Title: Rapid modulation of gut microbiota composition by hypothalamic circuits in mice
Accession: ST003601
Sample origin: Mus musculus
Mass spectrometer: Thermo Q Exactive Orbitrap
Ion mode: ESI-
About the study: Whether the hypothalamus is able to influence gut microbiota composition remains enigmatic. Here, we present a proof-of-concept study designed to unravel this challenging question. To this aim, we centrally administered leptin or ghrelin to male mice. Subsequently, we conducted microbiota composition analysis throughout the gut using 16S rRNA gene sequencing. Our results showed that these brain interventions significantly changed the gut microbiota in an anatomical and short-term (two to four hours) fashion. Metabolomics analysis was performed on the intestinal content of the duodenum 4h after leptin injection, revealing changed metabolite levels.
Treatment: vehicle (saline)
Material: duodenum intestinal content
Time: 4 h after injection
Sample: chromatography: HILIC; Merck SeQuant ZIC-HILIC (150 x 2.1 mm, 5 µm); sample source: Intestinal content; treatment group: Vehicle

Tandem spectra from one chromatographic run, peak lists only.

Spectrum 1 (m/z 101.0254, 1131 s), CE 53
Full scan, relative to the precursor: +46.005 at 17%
x = { 50.5704,63.7806,67.2125,67.5747,79.3479 };
intensity = { 988,769,795,833,999 };

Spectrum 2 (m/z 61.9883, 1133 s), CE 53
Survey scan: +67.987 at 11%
x = { 61.9883 };
intensity = { 999 };

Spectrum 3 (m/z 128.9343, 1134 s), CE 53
x = { 53.2243,84.9438,85.3186,91.9902,104.8362 };
intensity = { 131,999,151,313,131 };

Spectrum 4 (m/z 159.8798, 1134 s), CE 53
x = { 57.0720,60.9560,61.9858,61.9884,141.8693,159.8801 };
intensity = { 119,121,132,999,818,703 };

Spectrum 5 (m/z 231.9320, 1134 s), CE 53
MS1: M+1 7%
x = { 61.9886,91.9878,99.9272,137.8243,192.9840,208.0126 };
intensity = { 999,367,532,293,278,282 };

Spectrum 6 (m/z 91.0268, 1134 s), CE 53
x = { 68.6049 };
intensity = { 999 };

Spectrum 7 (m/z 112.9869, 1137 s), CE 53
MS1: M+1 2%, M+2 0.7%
x = { 68.9959,91.9918,112.9870 };
intensity = { 999,19,31 };

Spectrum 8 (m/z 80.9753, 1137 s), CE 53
x = { 51.0257,62.0511,77.0864 };
intensity = { 757,845,999 };

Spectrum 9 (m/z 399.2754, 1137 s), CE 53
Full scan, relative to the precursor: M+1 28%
x = { 51.0267,54.0160,54.0186,56.9411,107.0206,219.8870 };
intensity = { 689,828,792,705,863,999 };

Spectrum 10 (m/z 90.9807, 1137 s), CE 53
x = { 59.6866,63.2084,64.7582,66.9783,67.1077,84.3769 };
intensity = { 741,699,658,645,999,796 };

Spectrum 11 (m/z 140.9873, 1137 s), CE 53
x = { 55.9038,60.0578,66.0388,91.9903 };
intensity = { 546,508,566,999 };

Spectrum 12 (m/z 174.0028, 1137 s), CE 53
x = { 54.4339,61.9884,62.5316,87.1441,92.8946,96.3329,106.5744,160.6963,161.4517 };
intensity = { 73,999,77,84,83,88,86,97,81 };

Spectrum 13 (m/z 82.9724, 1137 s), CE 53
x = { 83.0256 };
intensity = { 999 };

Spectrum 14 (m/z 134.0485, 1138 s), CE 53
x = { 52.7341,55.2435,62.1265,65.4151,71.2407,91.9923,103.6514,107.0375,117.2262,134.0486 };
intensity = { 134,141,130,136,142,206,186,304,162,999 };

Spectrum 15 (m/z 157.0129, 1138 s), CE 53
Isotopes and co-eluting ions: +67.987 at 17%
x = { 89.0251,91.9920,116.0244,129.0242 };
intensity = { 999,830,598,506 };

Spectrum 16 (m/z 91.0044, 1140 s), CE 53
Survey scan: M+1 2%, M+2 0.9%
x = { 76.2411 };
intensity = { 999 };

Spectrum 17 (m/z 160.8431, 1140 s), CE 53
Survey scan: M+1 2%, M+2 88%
x = { 59.0138,71.0140,73.0297,85.0302,91.9929,135.1102,160.8435 };
intensity = { 34,36,89,42,35,22,999 };

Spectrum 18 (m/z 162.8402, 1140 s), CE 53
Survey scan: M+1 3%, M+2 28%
x = { 53.9608,61.9883,121.8960,162.8405 };
intensity = { 22,84,28,999 };

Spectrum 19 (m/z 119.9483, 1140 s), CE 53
x = { 61.9884,91.9912,92.1267,118.0474 };
intensity = { 999,67,59,60 };

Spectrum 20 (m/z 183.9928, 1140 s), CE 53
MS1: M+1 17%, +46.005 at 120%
x = { 55.9276,57.9757,68.9959,69.9993,89.0713,113.9903,119.0819,119.1198,146.0051,152.1281 };
intensity = { 79,247,999,509,91,192,107,99,105,100 };

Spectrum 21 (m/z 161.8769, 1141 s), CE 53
x = { 54.9348,91.9908,143.8668,158.0635,161.8771 };
intensity = { 321,496,999,423,992 };

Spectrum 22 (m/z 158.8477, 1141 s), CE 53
x = { 76.8852,90.9960,91.9917,140.0353,158.8478 };
intensity = { 410,305,430,367,999 };

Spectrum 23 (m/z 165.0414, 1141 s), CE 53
x = { 78.8784,78.9594,96.9613 };
intensity = { 346,999,598 };

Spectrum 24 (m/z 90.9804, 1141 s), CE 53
x = { 63.6142,64.2061,68.4691,84.7519,86.7141 };
intensity = { 748,807,831,816,999 };

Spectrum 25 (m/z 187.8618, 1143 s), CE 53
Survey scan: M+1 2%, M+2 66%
x = { 61.9883,125.8744,141.8695,159.8800,187.8618 };
intensity = { 999,10,658,427,63 };

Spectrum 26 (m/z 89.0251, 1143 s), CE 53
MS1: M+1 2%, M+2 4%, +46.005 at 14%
x = { 71.0139,83.0527,87.0091,89.0251 };
intensity = { 38,18,23,999 };

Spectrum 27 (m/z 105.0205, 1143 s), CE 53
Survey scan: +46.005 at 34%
x = { 50.0785,52.2345,59.0138,77.3162,79.1518 };
intensity = { 83,84,999,111,111 };

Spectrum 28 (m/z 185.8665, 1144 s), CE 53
x = { 57.9757,61.9884,139.8741,157.8847 };
intensity = { 238,999,573,435 };

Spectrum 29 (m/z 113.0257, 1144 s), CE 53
x = { 68.9958,85.0299 };
intensity = { 999,11 };

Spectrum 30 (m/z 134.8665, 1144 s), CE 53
x = { 62.0041,65.0113,65.0145,66.0098,89.0251,89.9649,92.0262,134.8665 };
intensity = { 78,80,465,143,310,90,999,935 };

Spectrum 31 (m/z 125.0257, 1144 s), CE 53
x = { 54.9918,58.0831,61.9883,91.9920,108.9369,125.0257 };
intensity = { 325,348,999,569,409,376 };

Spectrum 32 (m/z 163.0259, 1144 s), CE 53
x = { 52.9282,61.9885,83.0086 };
intensity = { 214,999,237 };

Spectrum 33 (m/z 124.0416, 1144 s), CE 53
x = { 62.6982,63.2920,64.2881,91.9929,114.8312,124.0420 };
intensity = { 543,482,551,584,542,999 };

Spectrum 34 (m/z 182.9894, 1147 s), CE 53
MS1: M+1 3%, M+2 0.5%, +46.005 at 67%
x = { 68.9958,112.9870 };
intensity = { 999,252 };

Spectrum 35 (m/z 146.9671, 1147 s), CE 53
x = { 61.9884 };
intensity = { 999 };

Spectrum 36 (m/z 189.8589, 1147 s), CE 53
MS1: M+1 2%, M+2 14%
x = { 51.9190,61.9883,109.1116,115.9923,143.8665,161.8770,186.2398,189.8591 };
intensity = { 10,999,12,16,656,433,14,54 };

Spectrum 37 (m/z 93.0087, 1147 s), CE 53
x = { 50.5127,54.6067,93.0102 };
intensity = { 892,864,999 };

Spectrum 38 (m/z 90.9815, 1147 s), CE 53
x = { 61.6459,84.9811,88.1471 };
intensity = { 963,983,999 };

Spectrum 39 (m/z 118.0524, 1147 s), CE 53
x = { 72.0096,74.0249,91.9914,118.0526 };
intensity = { 657,999,471,466 };

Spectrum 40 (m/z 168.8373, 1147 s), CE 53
x = { 51.1998,83.8790,91.4695,149.1157,154.2886 };
intensity = { 913,939,841,999,822 };

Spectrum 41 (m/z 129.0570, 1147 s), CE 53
x = { 53.7963,59.7112,60.2173,62.4222,66.3049,84.9437,91.9887,91.9933 };
intensity = { 152,210,178,171,157,999,275,256 };

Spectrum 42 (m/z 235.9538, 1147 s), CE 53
x = { 55.4560,61.9884,62.6676,67.6432,91.9910,104.3910 };
intensity = { 66,999,65,69,158,83 };

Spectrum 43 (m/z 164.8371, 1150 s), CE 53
x = { 78.9597,90.8646,91.9918,96.9611,164.8372 };
intensity = { 166,92,128,176,999 };

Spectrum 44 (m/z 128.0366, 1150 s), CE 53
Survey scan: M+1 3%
x = { 91.9918,93.4918,106.3789,128.0370 };
intensity = { 161,95,101,999 };

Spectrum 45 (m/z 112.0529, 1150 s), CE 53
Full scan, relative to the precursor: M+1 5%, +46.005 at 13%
x = { 60.5878,72.3695,91.9901,112.0531 };
intensity = { 49,47,81,999 };

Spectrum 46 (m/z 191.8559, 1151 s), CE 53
x = { 61.9883,91.9888,120.0976,145.8634,163.8744 };
intensity = { 999,95,75,620,453 };

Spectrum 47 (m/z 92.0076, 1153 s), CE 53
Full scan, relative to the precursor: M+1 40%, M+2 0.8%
x = { 51.4245,52.8984,62.4990 };
intensity = { 731,999,844 };

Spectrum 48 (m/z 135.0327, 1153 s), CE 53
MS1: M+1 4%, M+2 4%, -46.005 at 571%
x = { 65.0145,66.0097,89.0252,92.0262,135.0327 };
intensity = { 354,124,334,999,844 };

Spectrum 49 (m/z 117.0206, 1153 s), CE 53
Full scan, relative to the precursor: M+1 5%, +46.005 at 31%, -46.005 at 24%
x = { 73.0297,82.9134,99.9270,117.0207 };
intensity = { 999,109,277,300 };

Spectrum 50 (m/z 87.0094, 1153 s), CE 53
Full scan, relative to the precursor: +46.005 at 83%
x = { 51.0920,54.0537,62.6693,70.5479,77.8253,83.3713,87.0094 };
intensity = { 282,257,308,322,303,286,999 };

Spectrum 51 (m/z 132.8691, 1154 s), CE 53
x = { 68.9962,71.0143,115.0057,132.8694 };
intensity = { 474,177,161,999 };
